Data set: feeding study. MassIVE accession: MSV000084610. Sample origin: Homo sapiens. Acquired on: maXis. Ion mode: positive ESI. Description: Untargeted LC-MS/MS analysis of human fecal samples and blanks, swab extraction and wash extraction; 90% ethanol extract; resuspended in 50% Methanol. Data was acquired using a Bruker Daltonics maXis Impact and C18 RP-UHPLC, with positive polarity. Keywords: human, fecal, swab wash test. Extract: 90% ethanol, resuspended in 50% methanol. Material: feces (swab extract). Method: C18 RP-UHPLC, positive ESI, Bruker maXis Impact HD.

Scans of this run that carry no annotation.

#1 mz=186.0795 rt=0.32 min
186.079 3, 167.054 7, 166.050 36, 149.043 12, 148.039 100, 141.065 4, 140.072 4, 139.061 5, 138.055 22, 122.059 4, 120.044 22, 114.054 4, 112.076 5, 110.061 9, 93.056 5, 92.050 10, 84.082 6, 84.044 4, 82.066 4

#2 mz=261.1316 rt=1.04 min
261.131 100, 259.118 5, 199.062 6, 190.084 8, 172.068 6, 163.109 5, 157.015 5, 148.036 10, 132.993 5, 131.002 10, 126.093 8, 123.080 10, 109.064 7, 97.067 7

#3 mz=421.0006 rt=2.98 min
421.000 83, 419.002 58, 242.979 8, 241.984 6, 240.981 67, 239.988 7, 238.985 79, 223.016 29, 221.018 100, 219.017 4, 209.077 5, 203.014 4, 182.995 9, 182.048 5, 178.051 5, 171.035 4, 164.973 5, 164.077 7, 161.092 4, 158.995 4, 145.004 5, 135.044 4, 99.044 5, 98.974 5, 86.098 7

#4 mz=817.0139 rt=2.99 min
422.998 23, 422.005 12, 421.000 90, 420.008 15, 419.003 100, 240.983 5, 238.985 9, 221.019 11

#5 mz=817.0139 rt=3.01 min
422.999 20, 422.005 11, 421.001 89, 420.006 14, 419.004 100, 240.982 4, 238.985 11, 223.017 4, 221.019 10

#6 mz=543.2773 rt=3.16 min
543.278 100, 528.263 5, 527.254 10, 526.251 35, 485.229 9, 484.232 32, 431.202 7, 430.192 41, 413.169 5, 412.184 15, 396.160 9, 395.157 40, 387.205 5, 386.200 13, 378.136 11, 369.186 7, 368.197 8, 353.134 31, 335.128 12, 315.135 5, 311.141 5, 309.170 6, 297.121 6, 296.180 10, 288.134 5, 283.149 14, 283.109 6, 267.137 9, 259.066 5, 257.078 5, 251.140 5, 248.099 9, 241.119 27, 237.111 8, 123.082 5, 70.067 5

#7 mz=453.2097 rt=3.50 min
453.212 20, 451.214 100, 394.216 3, 393.210 29, 267.119 3

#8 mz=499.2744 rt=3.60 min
497.234 100, 496.247 4, 479.247 8, 452.282 3, 271.115 3, 267.154 3, 251.127 3, 203.018 7, 197.078 3, 156.077 4, 147.031 4, 133.085 3, 89.059 3

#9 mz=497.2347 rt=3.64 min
497.238 17, 495.240 100, 438.237 3, 437.236 17

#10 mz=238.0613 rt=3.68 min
127.035 29, 126.043 4, 125.039 100, 114.029 5, 97.045 14, 96.018 6

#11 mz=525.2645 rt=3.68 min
525.265 100, 522.259 2, 483.243 2, 466.216 4, 462.235 2, 444.223 4, 414.183 2, 413.185 12, 412.181 48, 402.201 5, 394.171 3, 377.144 8, 353.134 3, 352.151 3, 350.153 4, 349.149 20, 335.124 3, 334.136 3, 331.140 3, 308.128 2, 307.131 8, 306.144 16, 303.147 2, 279.132 2, 267.155 2, 266.113 3, 265.129 5, 243.140 3, 223.106 6, 222.121 2, 220.107 7, 206.082 3, 196.105 2, 184.096 2, 178.085 2, 126.055 2

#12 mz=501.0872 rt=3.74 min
290.041 4, 280.048 4, 272.030 3, 263.041 13, 262.038 100, 254.020 3, 240.056 13, 218.049 5, 206.037 4, 196.054 6, 178.042 6, 127.034 23

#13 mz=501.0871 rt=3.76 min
290.041 4, 280.048 4, 272.031 4, 270.082 3, 263.041 13, 262.038 100, 254.020 4, 240.056 13, 218.049 5, 206.037 3, 196.053 6, 178.042 6, 127.034 25

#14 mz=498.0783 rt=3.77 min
447.083 4, 290.040 8, 280.049 4, 272.030 8, 270.082 7, 263.041 8, 262.038 100, 254.020 7, 241.059 4, 240.056 31, 222.046 5, 218.048 5, 196.053 7, 178.043 6, 128.038 4, 127.034 48

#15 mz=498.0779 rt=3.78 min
447.083 3, 290.040 10, 280.048 4, 272.030 8, 270.081 6, 270.034 3, 263.041 8, 262.038 100, 254.020 7, 241.059 4, 240.056 31, 222.046 6, 218.048 5, 206.037 4, 196.053 7, 178.043 6, 128.038 4, 127.034 53

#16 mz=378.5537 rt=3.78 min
290.040 10, 272.029 8, 270.081 6, 254.019 9, 240.056 14, 222.046 5, 128.038 7, 127.034 100

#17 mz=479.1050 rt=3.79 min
241.059 9, 240.056 71, 222.045 11, 128.038 8, 127.034 100

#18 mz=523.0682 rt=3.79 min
521.077 9, 287.141 3, 286.136 3, 285.169 8, 285.128 22, 285.023 9, 284.116 6, 284.020 80, 283.147 19, 283.113 14, 282.135 5, 281.135 26, 281.099 9, 244.035 7, 240.054 19, 226.024 4, 223.091 3, 222.046 4, 209.077 9, 200.027 4, 180.100 8, 173.015 7, 148.054 3, 137.056 4, 136.055 4, 128.039 10, 127.034 100, 116.049 4

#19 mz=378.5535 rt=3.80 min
290.041 7, 272.030 11, 270.081 6, 254.019 6, 240.055 13, 222.046 4, 128.038 6, 127.034 100

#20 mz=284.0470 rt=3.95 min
192.105 6, 191.127 5, 189.042 6, 181.079 6, 180.099 11, 172.029 6, 171.025 100, 161.099 8, 151.072 5, 147.087 8, 143.066 6, 143.032 12, 139.004 7, 128.057 8, 127.054 21, 127.033 12, 125.040 13, 123.079 22, 121.104 6, 115.074 11, 111.042 6, 109.098 5, 107.084 5, 97.064 5

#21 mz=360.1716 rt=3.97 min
360.168 32, 311.105 22, 301.151 24, 290.104 22, 245.180 22, 209.077 21, 204.060 100, 197.076 24, 189.044 22, 187.023 32, 183.059 23, 181.084 36, 180.105 48, 179.068 22, 175.022 22, 151.070 23, 149.094 24, 147.042 27, 143.051 29, 123.039 24, 86.097 59

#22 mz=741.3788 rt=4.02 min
741.378 100

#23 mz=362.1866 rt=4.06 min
362.186 100, 360.177 7, 359.678 14, 337.664 6, 318.190 6, 299.137 9, 271.103 7, 261.127 6, 255.163 6, 253.133 6, 251.080 10, 233.064 12, 223.051 7, 191.063 8, 185.069 12, 181.086 8, 180.100 11, 177.109 12, 170.061 6, 168.107 8, 166.088 8, 156.137 21, 133.079 10, 130.080 8, 127.034 8, 125.058 7, 123.077 10, 123.041 10, 120.046 6, 119.000 7, 111.078 6, 105.070 7, 89.058 15, 72.078 11

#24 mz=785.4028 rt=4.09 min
785.403 100

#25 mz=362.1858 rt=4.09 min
362.189 84, 360.228 45, 359.683 32, 272.102 32, 261.023 32, 205.083 45, 185.067 41, 181.082 46, 180.101 69, 166.090 35, 155.105 32, 137.096 40, 133.084 66, 124.074 45, 122.067 38, 114.063 31, 102.067 32, 89.059 100

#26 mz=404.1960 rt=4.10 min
404.195 100, 402.179 4, 401.683 4, 391.188 5, 387.177 5, 379.170 4, 375.191 6, 349.174 9, 287.142 5, 279.129 12, 277.095 5, 261.130 5, 255.114 12, 251.120 5, 251.078 7, 233.129 4, 212.095 5, 195.057 6, 191.108 4, 189.042 6, 183.060 6, 181.109 5, 180.101 10, 177.110 4, 169.011 4, 167.075 6, 158.053 6, 152.041 5, 139.049 4, 133.083 8, 123.079 7, 111.043 8, 109.063 5, 99.046 6, 95.087 4, 89.059 16

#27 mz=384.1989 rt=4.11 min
384.199 100, 382.687 1, 382.191 5, 381.690 13, 381.188 2, 359.678 3, 359.180 1, 321.118 1, 281.091 1, 277.090 3, 257.123 1, 251.080 3, 240.105 2, 233.067 6, 221.132 1, 218.094 1, 209.076 1, 207.051 2, 196.084 2, 189.040 2, 180.099 2, 177.110 4, 174.068 1, 163.027 2, 161.062 2, 155.065 1, 133.084 7, 127.035 2, 123.079 2, 120.045 2, 111.041 2, 89.058 11, 87.042 1

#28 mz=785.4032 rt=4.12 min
785.404 100, 622.296 1, 593.920 1, 431.182 1, 419.193 2, 403.188 2, 327.109 2, 180.099 3

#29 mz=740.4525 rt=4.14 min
724.423 20, 723.422 32, 679.293 11, 533.210 19, 527.190 11, 462.136 12, 403.181 16, 397.173 17, 395.186 13, 365.156 16, 365.015 14, 355.253 19, 351.138 12, 347.004 14, 345.109 11, 341.164 15, 329.155 14, 327.137 13, 245.080 11, 235.111 11, 211.089 12, 197.075 17, 181.083 11, 180.097 12, 177.111 19, 175.095 14, 159.114 15, 133.083 100, 123.039 11, 89.059 37

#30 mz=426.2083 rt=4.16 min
426.207 100, 424.206 3, 423.704 7, 423.196 10, 393.202 3, 391.183 4, 347.169 2, 331.166 2, 305.145 5, 277.091 2, 267.116 3, 265.106 2, 251.084 2, 249.035 2, 233.074 6, 223.089 4, 218.096 2, 217.076 2, 209.073 3, 205.088 4, 195.098 3, 189.040 2, 181.101 8, 181.079 3, 180.099 43, 178.998 3, 160.989 2, 153.017 3, 152.064 3, 151.068 2, 149.056 3, 145.018 3, 133.085 5, 105.033 8, 99.043 4, 89.058 8

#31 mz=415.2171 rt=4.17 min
393.204 5, 391.184 8, 375.202 4, 350.178 3, 347.165 4, 305.150 4, 303.139 3, 285.061 5, 267.115 6, 261.129 8, 255.117 8, 251.085 3, 234.080 8, 233.074 100, 209.077 10, 199.109 4, 197.074 6, 197.012 7, 195.059 5, 193.064 4, 183.063 4, 180.098 4, 166.082 5, 160.987 7, 149.059 5, 144.075 4, 137.055 3, 133.085 9, 123.039 6, 111.080 4, 111.040 7, 106.037 4, 105.033 4, 99.044 3, 89.058 10, 87.043 4

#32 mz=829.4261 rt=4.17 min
829.427 100, 737.276 2, 529.249 1, 493.093 2, 487.213 1, 297.129 1, 234.081 1, 233.071 2, 209.074 1, 133.084 2, 89.060 2

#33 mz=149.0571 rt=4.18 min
149.057 15, 106.035 8, 105.032 100, 95.047 16, 81.032 3, 77.038 24

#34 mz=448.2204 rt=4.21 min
448.220 100, 446.209 2, 445.711 4, 445.210 10, 437.233 1, 435.211 3, 423.199 1, 419.217 2, 393.200 3, 391.186 3, 375.192 2, 347.160 1, 331.167 2, 321.116 1, 305.151 2, 303.132 2, 302.153 1, 277.095 1, 261.125 1, 239.119 2, 239.083 1, 238.109 2, 237.104 4, 235.086 1, 234.078 2, 233.074 13, 195.064 1, 180.101 3, 166.081 1, 157.015 1, 136.072 1, 133.084 2, 123.038 3, 99.041 2, 89.059 2

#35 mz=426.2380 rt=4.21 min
424.271 13, 335.092 24, 306.147 16, 303.133 30, 303.108 17, 301.115 39, 293.137 20, 284.134 21, 280.082 20, 277.095 17, 268.116 15, 267.113 14, 251.076 21, 240.107 20, 233.069 31, 223.091 14, 218.095 23, 209.072 22, 207.048 18, 196.082 17, 195.096 14, 189.039 24, 180.099 25, 177.108 41, 149.094 13, 144.075 22, 134.089 28, 133.083 90, 123.038 16, 111.042 42, 99.042 47, 97.062 15, 89.058 100, 87.042 28

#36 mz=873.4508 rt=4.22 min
873.451 100, 871.839 1, 660.254 1, 477.219 2, 455.221 2, 240.125 2, 180.099 2

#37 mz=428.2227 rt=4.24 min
428.222 100, 426.711 1, 426.214 4, 425.717 7, 425.215 9, 409.165 1, 403.702 2, 403.209 1, 381.190 1, 321.114 1, 277.091 2, 267.114 1, 262.118 1, 251.077 1, 240.109 1, 233.068 3, 223.089 1, 221.139 1, 218.092 1, 209.074 1, 207.050 2, 197.073 1, 196.083 1, 193.066 1, 189.041 1, 181.079 1, 181.036 1, 180.099 1, 177.109 4, 166.088 1, 163.024 1, 155.067 1, 145.015 1, 144.074 1, 133.083 6, 89.059 6

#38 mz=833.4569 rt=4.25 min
833.456 100, 830.426 1, 829.422 1, 177.112 1

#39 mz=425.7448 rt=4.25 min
423.189 31, 403.700 34, 403.211 29, 365.151 27, 303.128 24, 301.109 17, 277.091 28, 262.119 41, 259.081 16, 253.134 16, 251.076 57, 240.104 23, 237.107 16, 229.067 17, 223.089 17, 218.093 27, 207.098 27, 207.049 37, 199.089 18, 197.078 19, 189.039 28, 180.099 20, 177.109 32, 174.067 22, 171.029 19, 144.074 23, 133.083 86, 124.075 16, 123.077 29, 111.042 16, 89.058 100

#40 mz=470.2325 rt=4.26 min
470.232 100, 468.302 1, 468.226 1, 467.729 3, 467.222 7, 463.238 1, 438.230 1, 437.227 2, 435.216 2, 419.213 1, 393.200 2, 391.188 2, 375.195 1, 349.179 2, 347.164 3, 323.144 1, 291.124 1, 277.092 1, 271.114 1, 267.115 1, 261.125 1, 251.075 1, 237.106 1, 233.070 2, 209.073 3, 189.039 1, 181.081 1, 180.096 2, 177.110 1, 169.086 1, 133.082 1, 123.038 1, 111.041 1, 110.069 1, 89.057 2
